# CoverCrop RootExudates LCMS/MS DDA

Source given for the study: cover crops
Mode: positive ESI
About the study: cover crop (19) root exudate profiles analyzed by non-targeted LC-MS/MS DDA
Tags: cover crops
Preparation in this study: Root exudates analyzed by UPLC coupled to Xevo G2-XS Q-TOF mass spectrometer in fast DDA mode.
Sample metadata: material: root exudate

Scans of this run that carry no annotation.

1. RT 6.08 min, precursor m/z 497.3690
<pre>
100.1129|34%;
114.0931|100%;
184.1697|67%;
210.1517|40%;
266.2130|63%;
284.2225|30%;
366.3185|29%;
367.2899|27%;
367.3085|29%;
397.3051|25%
</pre>

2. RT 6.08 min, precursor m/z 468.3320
<pre>
100.1119|24%;
114.0927|100%;
166.1237|32%;
196.1713|39%;
210.1527|34%;
248.2193|27%;
266.2108|27%;
296.2446|51%;
296.2574|31%;
304.7613|27%
</pre>

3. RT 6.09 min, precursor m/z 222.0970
<pre>
165.0693|6%;
180.0901|2%;
191.0733|5%;
206.0934|10%;
206.1038|3%;
207.1053|100%;
208.1072|10%
</pre>

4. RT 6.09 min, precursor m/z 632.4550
<pre>
632.2782|1%;
632.3289|1%;
632.4034|2%;
632.4717|100%;
632.9291|12%
</pre>

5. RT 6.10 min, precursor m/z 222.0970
<pre>
165.0734|7%;
191.0773|3%;
206.0969|9%;
206.1073|4%;
207.1045|100%;
208.1098|12%
</pre>

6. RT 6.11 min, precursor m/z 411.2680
<pre>
100.1126|21%;
103.0768|14%;
112.1140|21%;
114.0925|100%;
170.1598|14%;
205.1773|15%;
209.1638|26%;
210.1491|25%;
228.1553|14%;
266.2211|18%
</pre>

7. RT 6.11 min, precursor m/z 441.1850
<pre>
101.0597|38%;
112.1144|100%;
114.0899|45%;
114.0981|19%;
117.0591|15%;
166.1294|16%;
182.1583|24%;
209.1667|14%;
211.0898|19%;
398.3533|18%
</pre>

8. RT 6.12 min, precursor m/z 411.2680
<pre>
59.0505|13%;
100.1124|15%;
103.0755|20%;
114.0908|100%;
196.1733|18%;
209.1629|14%;
210.1512|32%;
220.1850|14%;
226.1925|16%;
265.2298|12%
</pre>

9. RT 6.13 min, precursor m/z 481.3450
<pre>
114.0945|65%;
133.0865|30%;
196.1688|25%;
210.1494|43%;
276.7263|27%;
304.7572|46%;
305.2661|26%;
417.8348|42%;
417.8508|49%;
418.3496|100%
</pre>

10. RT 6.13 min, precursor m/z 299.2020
<pre>
83.0855|4%;
83.0902|3%;
97.0664|5%;
100.1137|30%;
114.0912|100%;
115.0961|8%;
138.1290|15%;
166.1259|15%;
217.1318|6%;
282.2254|14%
</pre>

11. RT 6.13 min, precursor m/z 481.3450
<pre>
100.1129|19%;
114.0928|31%;
196.1823|18%;
210.1519|26%;
276.7306|21%;
304.7624|28%;
323.2555|19%;
361.3028|28%;
417.8479|100%;
418.3455|43%
</pre>

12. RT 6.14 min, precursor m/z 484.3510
<pre>
100.1131|8%;
166.1231|15%;
265.2274|21%;
266.2120|100%;
267.2156|12%;
283.2386|57%;
284.2248|51%;
301.2510|14%;
466.3634|12%;
467.3577|7%
</pre>
